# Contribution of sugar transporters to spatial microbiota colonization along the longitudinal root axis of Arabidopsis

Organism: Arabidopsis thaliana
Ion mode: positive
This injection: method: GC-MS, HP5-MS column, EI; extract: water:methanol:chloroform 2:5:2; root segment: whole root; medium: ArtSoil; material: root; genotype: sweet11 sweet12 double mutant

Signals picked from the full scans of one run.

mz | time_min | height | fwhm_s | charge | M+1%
189.0 | 16.92 | 2.4e3 | 2 | - | -
65.0 | 16.92 | 1.6e3 | 2 | - | -
85.0 | 16.92 | 1.6e3 | 6 | - | -
335.2 | 16.92 | 1.2e4 | 2 | 1 | 27
80.1 | 16.92 | 1.1e4 | 2 | - | -
131.0 | 16.92 | 1.1e4 | 3 | - | -
121.1 | 16.92 | 1.1e4 | 2 | - | -
135.1 | 16.92 | 9.9e3 | 2 | - | -
94.1 | 16.92 | 9.9e3 | 1 | - | -
91.1 | 16.92 | 9.5e3 | 2 | - | -
109.1 | 16.92 | 7.7e3 | 2 | - | -
105.1 | 16.92 | 6.4e3 | 2 | - | -
136.1 | 16.92 | 6.1e3 | 2 | - | -
119.0 | 16.92 | 5.6e3 | 2 | - | -
74.0 | 16.92 | 5.1e3 | 5 | - | -
163.1 | 16.92 | 4.4e3 | 2 | - | -
191.1 | 16.92 | 4.3e3 | 2 | - | -
350.3 | 16.92 | 3.0e3 | 1 | 1 | 33
92.0 | 16.92 | 2.8e3 | 1 | - | -
116.0 | 16.92 | 2.8e3 | 6 | - | -
106.0 | 16.92 | 2.7e3 | 2 | - | -
171.0 | 16.92 | 2.6e3 | 4 | - | -
120.0 | 16.92 | 2.5e3 | 2 | - | -
161.1 | 16.92 | 2.5e3 | 2 | - | -
164.1 | 16.92 | 2.5e3 | 2 | - | -
162.1 | 16.92 | 2.3e3 | 2 | - | -
204.1 | 16.92 | 2.2e3 | 2 | - | -
177.0 | 16.92 | 2.1e3 | 2 | - | -
175.1 | 16.92 | 2.0e3 | 2 | - | -
178.1 | 16.92 | 1.9e3 | 2 | - | -
89.0 | 16.92 | 1.7e3 | 6 | - | -
176.0 | 16.92 | 1.6e3 | 1 | - | -
243.1 | 16.92 | 1.6e3 | 3 | - | -
227.0 | 16.92 | 1.6e3 | 3 | - | -
241.0 | 16.92 | 1.5e3 | 2 | - | -
145.0 | 16.92 | 9.7e3 | 5 | - | -
130.0 | 16.92 | 3.9e3 | 6 | - | -
143.0 | 16.92 | 2.4e3 | 5 | - | -
299.0 | 16.92 | 1.9e3 | 3 | 1 | 28
101.0 | 16.93 | 2.5e3 | 3 | - | -
357.1 | 16.93 | 2.1e3 | 2 | - | -
339.3 | 16.94 | 1.4e4 | 2 | 1 | 27
180.1 | 16.94 | 2.0e3 | 2 | - | -
354.2 | 16.94 | 1.7e3 | 2 | - | -
333.1 | 16.97 | 1.2e4 | 2 | 1 | 33
217.1 | 16.97 | 5.5e3 | 3 | - | -
364.2 | 16.97 | 1.8e3 | 1 | - | -
262.1 | 16.97 | 1.7e3 | 2 | - | -
221.1 | 16.99 | 4.4e3 | 2 | - | -
372.1 | 16.99 | 2.9e3 | 2 | - | -
219.0 | 17.05 | 1.9e3 | 3 | - | -
84.1 | 17.05 | 1.3e4 | 2 | - | -
72.1 | 17.05 | 1.3e4 | 2 | - | -
109.1 | 17.05 | 1.2e4 | 2 | - | -
105.0 | 17.05 | 1.1e4 | 1 | - | -
89.0 | 17.05 | 1.1e4 | 2 | - | -
173.1 | 17.05 | 7.6e3 | 2 | - | -
154.1 | 17.05 | 7.0e3 | 2 | - | -
96.1 | 17.05 | 6.0e3 | 2 | - | -
101.0 | 17.05 | 5.6e3 | 2 | - | -
82.1 | 17.05 | 5.3e3 | 2 | - | -
68.1 | 17.05 | 5.2e3 | 2 | - | -
210.1 | 17.05 | 4.1e3 | 2 | - | -
86.0 | 17.05 | 4.0e3 | 2 | - | -
113.1 | 17.05 | 3.8e3 | 2 | - | -
110.1 | 17.05 | 3.5e3 | 2 | - | -
216.1 | 17.05 | 3.1e3 | 2 | - | -
139.0 | 17.05 | 2.9e3 | 2 | - | -
100.0 | 17.05 | 2.7e3 | 2 | - | -
88.0 | 17.05 | 2.4e3 | 1 | - | -
163.0 | 17.05 | 2.1e3 | 2 | - | -
90.0 | 17.05 | 2.0e3 | 2 | - | -
237.1 | 17.05 | 1.9e3 | 2 | - | -
124.1 | 17.05 | 1.7e3 | 2 | - | -
177.0 | 17.05 | 1.6e3 | 2 | - | -
238.2 | 17.05 | 1.6e3 | 1 | - | -
85.1 | 17.06 | 1.2e4 | 2 | - | -
241.1 | 17.06 | 1.2e4 | 2 | - | -
215.1 | 17.06 | 1.1e4 | 2 | - | -
61.0 | 17.06 | 1.1e4 | 2 | 1 | 11
327.2 | 17.06 | 1.1e4 | 2 | 1 | 29
99.1 | 17.06 | 1.0e4 | 1 | - | -
112.1 | 17.06 | 1.0e4 | 2 | - | -
188.1 | 17.06 | 9.6e3 | 2 | - | -
70.1 | 17.06 | 9.3e3 | 2 | - | -
93.0 | 17.06 | 8.2e3 | 2 | - | -
135.1 | 17.06 | 8.1e3 | 2 | 1 | 15
229.1 | 17.06 | 7.5e3 | 2 | - | -
311.2 | 17.06 | 6.9e3 | 2 | 1 | 35
121.1 | 17.06 | 6.6e3 | 2 | 1 | 16
157.0 | 17.06 | 6.6e3 | 2 | - | -
199.1 | 17.06 | 6.4e3 | 2 | - | -
125.1 | 17.06 | 6.1e3 | 2 | - | -
355.3 | 17.06 | 5.9e3 | 2 | - | -
115.0 | 17.06 | 5.8e3 | 2 | - | -
107.1 | 17.06 | 5.7e3 | 2 | - | -
283.2 | 17.06 | 5.6e3 | 2 | 1 | 27
174.1 | 17.06 | 5.5e3 | 2 | - | -
285.2 | 17.06 | 5.4e3 | 2 | - | -
123.1 | 17.06 | 5.3e3 | 1 | - | -
213.1 | 17.06 | 5.3e3 | 2 | - | -
223.2 | 17.06 | 5.1e3 | 2 | - | -
269.1 | 17.06 | 4.8e3 | 2 | - | -
339.2 | 17.06 | 4.6e3 | 1 | - | -
91.0 | 17.06 | 4.4e3 | 2 | - | -
87.0 | 17.06 | 3.9e3 | 2 | - | -
189.1 | 17.06 | 3.0e3 | 2 | - | -
153.1 | 17.06 | 2.7e3 | 2 | - | -
140.1 | 17.06 | 2.5e3 | 2 | - | -
141.0 | 17.06 | 2.3e3 | 5 | - | -
200.1 | 17.06 | 2.0e3 | 2 | - | -
266.2 | 17.06 | 1.9e3 | 2 | - | -
286.2 | 17.06 | 1.8e3 | 2 | - | -
224.2 | 17.06 | 1.8e3 | 1 | - | -
214.0 | 17.06 | 1.7e3 | 1 | - | -
175.0 | 17.06 | 1.7e3 | 1 | - | -
158.0 | 17.06 | 1.7e3 | 2 | - | -
108.0 | 17.06 | 1.6e3 | 2 | - | -
168.1 | 17.06 | 3.0e3 | 2 | - | -
167.1 | 17.06 | 2.6e3 | 2 | - | -
325.2 | 17.06 | 1.9e3 | 2 | 1 | 31
94.0 | 17.06 | 1.7e3 | 2 | - | -
291.1 | 17.07 | 2.1e3 | 3 | - | -
381.1 | 17.09 | 1.9e3 | 2 | - | -
195.0 | 17.09 | 2.0e3 | 3 | - | -
254.0 | 17.09 | 1.7e3 | 3 | - | -
255.0 | 17.09 | 9.9e3 | 2 | 1 | 25
398.1 | 17.09 | 9.3e3 | 2 | 1 | 33
204.1 | 17.09 | 7.0e3 | 3 | - | -
305.1 | 17.09 | 6.6e3 | 2 | - | -
239.0 | 17.09 | 5.9e3 | 2 | 1 | 26
345.1 | 17.09 | 5.8e3 | 2 | 1 | 35
433.2 | 17.09 | 4.2e3 | 2 | 1 | 39
181.0 | 17.09 | 4.1e3 | 2 | - | -
169.0 | 17.09 | 3.4e3 | 2 | - | -
308.0 | 17.09 | 3.4e3 | 2 | 1 | 30
589.3 | 17.09 | 3.0e3 | 2 | 1 | 35
306.1 | 17.09 | 2.8e3 | 2 | - | -
319.1 | 17.09 | 2.8e3 | 2 | - | -
371.1 | 17.09 | 2.1e3 | 2 | 1 | 38
332.1 | 17.09 | 2.0e3 | 2 | - | -
226.0 | 17.09 | 1.9e3 | 3 | - | -
333.0 | 17.09 | 1.8e3 | 3 | - | -
422.1 | 17.10 | 1.1e4 | 2 | 1 | 40
217.1 | 17.10 | 9.6e3 | 2 | - | -
587.3 | 17.10 | 9.0e3 | 2 | 1 | 47
369.1 | 17.10 | 8.8e3 | 2 | - | -
270.1 | 17.10 | 7.2e3 | 2 | - | -
318.1 | 17.10 | 6.8e3 | 2 | - | -
407.1 | 17.10 | 5.7e3 | 2 | 1 | 30
370.1 | 17.10 | 5.1e3 | 2 | - | -
394.1 | 17.10 | 4.7e3 | 2 | - | -
387.1 | 17.10 | 4.3e3 | 2 | 1 | 37
373.1 | 17.10 | 4.2e3 | 2 | 1 | 37
225.0 | 17.10 | 4.2e3 | 2 | - | -
142.0 | 17.10 | 3.1e3 | 3 | - | -
389.1 | 17.10 | 2.9e3 | 2 | - | -
383.1 | 17.10 | 2.7e3 | 2 | 1 | 32
205.0 | 17.10 | 2.7e3 | 2 | - | -
331.1 | 17.10 | 2.5e3 | 4 | - | -
395.1 | 17.10 | 2.3e3 | 2 | - | -
197.0 | 17.10 | 2.1e3 | 3 | - | -
190.0 | 17.10 | 2.1e3 | 2 | - | -
280.0 | 17.10 | 2.0e3 | 2 | - | -
267.0 | 17.10 | 1.7e3 | 5 | - | -
230.1 | 17.10 | 6.2e3 | 3 | - | -
497.2 | 17.10 | 3.9e3 | 2 | 1 | 38
432.2 | 17.10 | 3.1e3 | 2 | - | -
367.1 | 17.10 | 2.5e3 | 2 | 1 | 31
231.0 | 17.10 | 2.5e3 | 2 | - | -
84.0 | 17.12 | 2.2e3 | 3 | - | -
182.0 | 17.12 | 1.8e3 | 3 | - | -
183.1 | 17.12 | 9.4e3 | 2 | - | -
128.1 | 17.12 | 8.9e3 | 2 | - | -
100.0 | 17.12 | 5.0e3 | 2 | - | -
115.1 | 17.12 | 4.3e3 | 2 | - | -
155.0 | 17.12 | 4.0e3 | 3 | - | -
297.0 | 17.12 | 3.1e3 | 2 | - | -
210.0 | 17.12 | 3.0e3 | 2 | - | -
324.1 | 17.12 | 2.9e3 | 1 | - | -
154.0 | 17.12 | 2.7e3 | 2 | - | -
274.1 | 17.12 | 2.6e3 | 2 | - | -
216.0 | 17.12 | 2.3e3 | 2 | - | -
426.1 | 17.12 | 2.3e3 | 1 | 1 | 44
253.0 | 17.12 | 2.2e3 | 5 | - | -
188.0 | 17.12 | 1.9e3 | 2 | - | -
232.0 | 17.12 | 1.7e3 | 3 | - | -
158.0 | 17.12 | 1.6e3 | 2 | - | -
325.1 | 17.12 | 9.6e3 | 1 | 1 | 31
218.1 | 17.12 | 4.0e3 | 4 | - | -
259.1 | 17.12 | 3.4e3 | 2 | 1 | 28
516.2 | 17.12 | 2.9e3 | 1 | 1 | 39
184.0 | 17.12 | 2.6e3 | 2 | - | -
488.2 | 17.12 | 1.9e3 | 1 | - | -
139.0 | 17.12 | 1.8e3 | 2 | - | -
114.0 | 17.12 | 1.7e3 | 2 | - | -
140.0 | 17.12 | 1.5e3 | 2 | - | -
335.1 | 17.19 | 2.7e3 | 2 | 1 | 30
172.0 | 17.19 | 2.5e3 | 2 | - | -
333.1 | 17.20 | 1.2e4 | 2 | - | -
103.0 | 17.20 | 6.4e3 | 2 | - | -
189.0 | 17.20 | 1.8e3 | 3 | - | -
334.1 | 17.20 | 4.7e3 | 2 | - | -
305.1 | 17.20 | 2.0e3 | 2 | - | -
394.1 | 17.20 | 1.9e3 | 2 | - | -
399.0 | 17.29 | 4.2e3 | 2 | - | -
268.0 | 17.29 | 4.0e3 | 2 | - | -
145.1 | 17.29 | 3.6e3 | 2 | - | -
86.9 | 17.29 | 2.1e3 | 2 | - | -
371.1 | 17.29 | 1.9e3 | 2 | - | -
322.9 | 17.29 | 1.6e3 | 2 | 1 | 35
401.0 | 17.29 | 1.3e4 | 2 | 1 | 39
267.0 | 17.29 | 1.3e4 | 2 | - | -
415.0 | 17.29 | 1.2e4 | 2 | 1 | 44
503.2 | 17.29 | 9.3e3 | 2 | 1 | 44
327.0 | 17.29 | 8.8e3 | 2 | 1 | 31
325.0 | 17.29 | 8.2e3 | 2 | - | -
369.1 | 17.29 | 7.1e3 | 2 | - | -
265.0 | 17.29 | 7.1e3 | 2 | 1 | 28
133.0 | 17.29 | 6.0e3 | 2 | - | -
205.0 | 17.29 | 5.5e3 | 2 | - | -
191.0 | 17.29 | 5.1e3 | 2 | - | -
279.0 | 17.29 | 4.7e3 | 2 | - | -
475.0 | 17.29 | 4.7e3 | 1 | 1 | 35
461.0 | 17.29 | 4.2e3 | 1 | 1 | 43
339.0 | 17.29 | 4.0e3 | 2 | 1 | 36
417.0 | 17.29 | 3.9e3 | 2 | 1 | 34
489.1 | 17.29 | 3.8e3 | 2 | - | -
535.0 | 17.29 | 3.6e3 | 1 | 1 | 54
326.0 | 17.29 | 3.4e3 | 1 | - | -
370.1 | 17.29 | 3.1e3 | 1 | - | -
413.0 | 17.29 | 3.0e3 | 1 | 1 | 39
268.9 | 17.29 | 2.4e3 | 2 | 1 | 31
193.0 | 17.29 | 2.4e3 | 2 | - | -
250.9 | 17.29 | 2.4e3 | 1 | 1 | 29
248.9 | 17.29 | 2.2e3 | 2 | - | -
384.9 | 17.29 | 2.1e3 | 2 | 1 | 39
400.0 | 17.29 | 2.0e3 | 2 | - | -
206.0 | 17.29 | 1.9e3 | 2 | - | -
280.0 | 17.29 | 1.8e3 | 2 | - | -
219.0 | 17.29 | 1.6e3 | 2 | - | -
577.2 | 17.29 | 1.5e3 | 2 | - | -
505.1 | 17.30 | 3.7e3 | 2 | 1 | 34
459.0 | 17.30 | 3.4e3 | 1 | 1 | 49
490.1 | 17.30 | 2.1e3 | 1 | - | -
536.9 | 17.30 | 1.5e3 | 2 | 1 | 46
284.2 | 17.33 | 7.3e3 | 2 | 1 | 20
70.1 | 17.33 | 3.2e3 | 2 | - | -
152.1 | 17.33 | 2.8e3 | 2 | - | -
123.1 | 17.33 | 1.8e3 | 2 | - | -
331.1 | 17.37 | 2.3e3 | 2 | 1 | 33
218.1 | 17.38 | 1.3e4 | 2 | 1 | 20
368.2 | 17.39 | 1.5e3 | 2 | - | -
116.0 | 17.39 | 4.2e3 | 2 | - | -
161.0 | 17.39 | 2.3e3 | 2 | 1 | 17
117.1 | 17.39 | 7.6e3 | 2 | 1 | 16
101.0 | 17.39 | 1.8e3 | 2 | - | -
97.0 | 17.45 | 1.5e3 | 8 | - | -
85.0 | 17.57 | 2.3e3 | 2 | - | -
98.0 | 17.58 | 3.3e3 | 2 | - | -
205.0 | 17.61 | 1.8e3 | 3 | - | -
165.1 | 17.62 | 3.4e3 | 2 | 1 | 20
319.1 | 17.62 | 1.7e3 | 3 | - | -
290.1 | 17.63 | 4.2e3 | 3 | 1 | 33
131.0 | 17.65 | 8.4e3 | 2 | 1 | 17
340.9 | 17.69 | 1.6e3 | 2 | - | -
221.1 | 17.69 | 9.9e3 | 2 | 1 | 24
295.1 | 17.69 | 4.6e3 | 2 | 1 | 32
369.1 | 17.69 | 3.1e3 | 2 | - | -
355.0 | 17.70 | 2.1e3 | 2 | - | -
355.2 | 17.79 | 3.3e3 | 2 | - | -
204.1 | 17.80 | 4.9e3 | 2 | - | -
315.1 | 17.83 | 1.1e4 | 2 | 1 | 27
217.1 | 17.83 | 8.2e3 | 2 | - | -
129.0 | 17.83 | 2.7e3 | 3 | - | -
218.0 | 17.83 | 2.4e3 | 3 | - | -
299.0 | 17.83 | 7.9e3 | 3 | 1 | 24
357.1 | 17.84 | 2.4e3 | 2 | 1 | 30
247.1 | 17.84 | 2.2e3 | 2 | 1 | 26
387.1 | 17.84 | 5.3e3 | 2 | 1 | 38
160.0 | 17.84 | 1.6e3 | 2 | - | -
218.1 | 17.91 | 2.5e3 | 2 | - | -
160.1 | 17.91 | 6.7e3 | 2 | - | -
191.0 | 17.91 | 4.9e3 | 2 | 1 | 23
189.0 | 17.91 | 1.8e3 | 2 | - | -
89.0 | 17.91 | 1.8e3 | 2 | - | -
105.0 | 17.91 | 1.6e3 | 4 | - | -
231.1 | 17.91 | 1.6e3 | 1 | - | -
186.0 | 17.91 | 1.5e3 | 2 | - | -
247.1 | 17.92 | 8.9e3 | 2 | 1 | 23
217.1 | 17.92 | 8.6e3 | 2 | - | -
315.1 | 17.92 | 7.1e3 | 2 | 1 | 31
357.1 | 17.92 | 7.0e3 | 2 | 1 | 31
129.0 | 17.92 | 5.9e3 | 2 | - | -
157.0 | 17.92 | 4.1e3 | 2 | - | -
204.0 | 17.92 | 4.0e3 | 2 | - | -
161.0 | 17.92 | 3.4e3 | 2 | - | -
331.1 | 17.92 | 3.2e3 | 2 | - | -
314.1 | 17.92 | 2.9e3 | 2 | - | -
101.0 | 17.92 | 2.8e3 | 2 | - | -
471.1 | 17.92 | 2.4e3 | 2 | 1 | 48
211.0 | 17.92 | 2.4e3 | 2 | 1 | 21
116.0 | 17.92 | 2.4e3 | 2 | - | -
205.1 | 17.92 | 2.1e3 | 2 | - | -
230.0 | 17.92 | 1.9e3 | 2 | - | -
143.0 | 17.92 | 1.7e3 | 2 | - | -
203.0 | 17.92 | 1.6e3 | 2 | - | -
341.0 | 17.92 | 1.5e3 | 3 | - | -
103.0 | 17.92 | 3.8e3 | 3 | - | -
130.0 | 17.92 | 2.5e3 | 3 | - | -
283.0 | 17.92 | 2.1e3 | 2 | 1 | 23
285.2 | 18.01 | 3.0e3 | 2 | 1 | 20
267.1 | 18.01 | 1.8e3 | 2 | - | -
417.1 | 18.03 | 1.6e3 | 2 | - | -
247.0 | 18.05 | 1.6e3 | 2 | 1 | 29
357.0 | 18.05 | 1.6e3 | 2 | 1 | 31
299.0 | 18.05 | 5.8e3 | 2 | 1 | 25
387.1 | 18.05 | 4.3e3 | 2 | 1 | 38
315.0 | 18.05 | 2.2e3 | 3 | 1 | 35
129.0 | 18.11 | 4.0e3 | 2 | - | -
70.0 | 18.11 | 1.6e3 | 3 | - | -
217.1 | 18.18 | 6.7e3 | 2 | - | -
204.1 | 18.18 | 5.5e3 | 2 | - | -
218.0 | 18.18 | 1.9e3 | 2 | - | -
205.0 | 18.18 | 1.7e3 | 3 | - | -
219.0 | 18.18 | 1.6e3 | 2 | - | -
292.1 | 18.18 | 2.1e3 | 2 | 1 | 32
305.1 | 18.18 | 1.9e3 | 1 | 1 | 34
239.1 | 18.21 | 3.5e3 | 2 | 1 | 27
384.9 | 18.24 | 2.2e3 | 1 | - | -
477.0 | 18.24 | 1.7e3 | 2 | - | -
267.0 | 18.24 | 1.3e4 | 2 | 1 | 31
415.1 | 18.24 | 1.3e4 | 2 | 1 | 42
369.1 | 18.24 | 1.0e4 | 2 | 1 | 38
149.0 | 18.24 | 9.5e3 | 2 | 1 | 16
326.9 | 18.24 | 9.4e3 | 2 | 1 | 32
265.0 | 18.24 | 7.5e3 | 2 | 1 | 26
133.0 | 18.24 | 6.0e3 | 2 | - | -
279.0 | 18.24 | 4.8e3 | 2 | - | -
339.0 | 18.24 | 4.2e3 | 2 | 1 | 31
433.1 | 18.24 | 3.7e3 | 2 | 1 | 33
535.0 | 18.24 | 2.7e3 | 1 | 1 | 42
249.0 | 18.24 | 2.2e3 | 1 | 1 | 24
359.0 | 18.24 | 2.2e3 | 2 | 1 | 31
490.1 | 18.24 | 1.9e3 | 1 | - | -
250.9 | 18.24 | 1.8e3 | 2 | - | -
460.0 | 18.24 | 1.7e3 | 2 | - | -
323.0 | 18.24 | 1.6e3 | 2 | 1 | 27
491.1 | 18.24 | 1.6e3 | 2 | 1 | 36
487.0 | 18.24 | 1.5e3 | 2 | - | -
505.1 | 18.24 | 1.4e4 | 2 | 1 | 41
401.0 | 18.24 | 1.1e4 | 2 | 1 | 39
205.0 | 18.24 | 8.2e3 | 2 | - | -
325.0 | 18.24 | 7.3e3 | 2 | 1 | 36
399.0 | 18.24 | 5.3e3 | 2 | 1 | 35
475.0 | 18.24 | 4.7e3 | 2 | 1 | 42
117.0 | 18.24 | 3.7e3 | 3 | - | -
461.0 | 18.24 | 3.7e3 | 2 | - | -
145.1 | 18.24 | 3.5e3 | 2 | - | -
489.1 | 18.24 | 3.1e3 | 2 | - | -
459.0 | 18.24 | 3.0e3 | 2 | - | -
206.0 | 18.24 | 2.7e3 | 2 | - | -
413.1 | 18.24 | 2.2e3 | 2 | - | -
87.0 | 18.24 | 2.1e3 | 2 | - | -
461.9 | 18.24 | 1.9e3 | 2 | - | -
280.1 | 18.24 | 1.9e3 | 1 | - | -
353.0 | 18.24 | 1.5e3 | 2 | - | -
191.0 | 18.25 | 1.1e4 | 2 | 1 | 21
103.0 | 18.25 | 4.9e3 | 2 | - | -
262.0 | 18.25 | 2.2e3 | 2 | - | -
219.0 | 18.25 | 1.9e3 | 2 | - | -
217.1 | 18.25 | 8.5e3 | 2 | - | -
331.1 | 18.25 | 5.5e3 | 2 | - | -
204.0 | 18.25 | 4.3e3 | 2 | - | -
319.1 | 18.25 | 2.6e3 | 2 | - | -
421.2 | 18.25 | 2.5e3 | 2 | 1 | 40
218.0 | 18.25 | 2.4e3 | 3 | - | -
332.1 | 18.25 | 2.1e3 | 2 | - | -
305.1 | 18.25 | 2.1e3 | 2 | - | -
189.0 | 18.25 | 1.5e3 | 2 | - | -
307.1 | 18.25 | 3.8e3 | 2 | 1 | 27
259.1 | 18.25 | 2.6e3 | 2 | 1 | 29
97.0 | 18.25 | 1.6e3 | 9 | - | -
299.0 | 18.27 | 1.7e3 | 4 | - | -
117.0 | 18.37 | 4.4e3 | 2 | - | -
132.0 | 18.37 | 3.2e3 | 2 | - | -
145.0 | 18.37 | 2.2e3 | 2 | - | -
369.3 | 18.37 | 3.9e3 | 1 | 1 | 37
182.1 | 18.48 | 1.5e3 | 2 | - | -
331.0 | 18.53 | 1.6e3 | 2 | - | -
299.0 | 18.55 | 7.0e3 | 2 | 1 | 30
389.1 | 18.55 | 2.0e3 | 2 | 1 | 42
388.1 | 18.55 | 1.7e3 | 2 | - | -
318.1 | 18.56 | 1.2e4 | 2 | 1 | 32
315.1 | 18.56 | 7.1e3 | 2 | 1 | 31
387.1 | 18.56 | 3.5e3 | 2 | - | -
129.0 | 18.58 | 3.7e3 | 4 | - | -
91.0 | 18.60 | 2.0e3 | 3 | - | -
257.0 | 18.60 | 2.2e3 | 2 | - | -
243.0 | 18.60 | 2.0e3 | 2 | - | -
